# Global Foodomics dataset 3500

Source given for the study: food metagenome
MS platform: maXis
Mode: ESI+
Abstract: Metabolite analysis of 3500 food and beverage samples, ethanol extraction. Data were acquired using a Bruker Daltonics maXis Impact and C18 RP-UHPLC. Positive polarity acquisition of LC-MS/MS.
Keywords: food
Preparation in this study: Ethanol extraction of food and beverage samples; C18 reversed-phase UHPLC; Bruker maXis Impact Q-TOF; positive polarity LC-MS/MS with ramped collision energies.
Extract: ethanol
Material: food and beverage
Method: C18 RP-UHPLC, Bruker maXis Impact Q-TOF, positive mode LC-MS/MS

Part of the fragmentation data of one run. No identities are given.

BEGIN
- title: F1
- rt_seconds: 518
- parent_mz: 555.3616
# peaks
555.362(100.00)
553.243(3.76)
END

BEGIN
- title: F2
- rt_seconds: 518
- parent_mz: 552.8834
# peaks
550.625(100.00)
END

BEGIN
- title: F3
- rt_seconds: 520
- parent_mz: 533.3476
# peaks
533.348(100.00)
END

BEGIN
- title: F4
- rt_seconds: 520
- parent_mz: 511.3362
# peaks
511.336(100.00)
133.086(3.45)
END

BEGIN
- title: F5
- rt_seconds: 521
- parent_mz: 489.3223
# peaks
489.322(100.00)
133.090(4.85)
END

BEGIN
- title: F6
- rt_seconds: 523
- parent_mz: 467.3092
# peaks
467.308(100.00)
END

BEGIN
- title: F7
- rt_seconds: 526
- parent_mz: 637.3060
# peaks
581.242(100.00)
393.087(51.66)
525.180(48.27)
337.025(44.19)
582.246(35.94)
637.308(32.93)
526.186(15.58)
147.119(11.38)
469.115(10.10)
394.090(8.59)
583.249(7.34)
239.046(5.61)
338.026(5.29)
189.165(4.63)
295.111(2.79)
231.083(2.74)
395.089(2.39)
582.324(2.29)
227.050(2.21)
135.005(2.18)
260.994(2.02)
END

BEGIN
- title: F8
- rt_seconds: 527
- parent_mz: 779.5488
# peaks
779.550(100.00)
END

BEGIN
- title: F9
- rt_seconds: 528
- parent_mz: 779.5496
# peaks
779.550(100.00)
779.764(2.70)
END

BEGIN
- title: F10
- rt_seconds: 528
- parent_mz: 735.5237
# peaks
735.522(100.00)
END

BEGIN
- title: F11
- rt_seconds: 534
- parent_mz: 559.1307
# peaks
559.131(100.00)
365.104(5.35)
299.063(4.56)
END

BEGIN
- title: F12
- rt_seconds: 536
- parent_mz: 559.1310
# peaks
559.131(100.00)
357.071(5.49)
END

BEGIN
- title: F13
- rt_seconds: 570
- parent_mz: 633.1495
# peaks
633.149(100.00)
135.005(3.73)
END

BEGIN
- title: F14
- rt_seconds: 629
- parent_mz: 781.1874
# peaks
781.187(100.00)
357.075(2.74)
END

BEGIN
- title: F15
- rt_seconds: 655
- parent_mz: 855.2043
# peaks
855.205(100.00)
295.897(2.68)
END

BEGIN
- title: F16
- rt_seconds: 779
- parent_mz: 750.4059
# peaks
709.379(100.00)
710.382(57.57)
711.385(42.72)
712.382(15.11)
295.897(11.16)
237.981(10.29)
317.878(9.48)
263.958(5.52)
END

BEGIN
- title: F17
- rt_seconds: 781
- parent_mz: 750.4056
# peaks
709.381(100.00)
710.388(53.27)
711.384(46.46)
712.387(18.90)
135.004(9.80)
195.974(7.28)
295.899(6.37)
307.988(5.32)
END
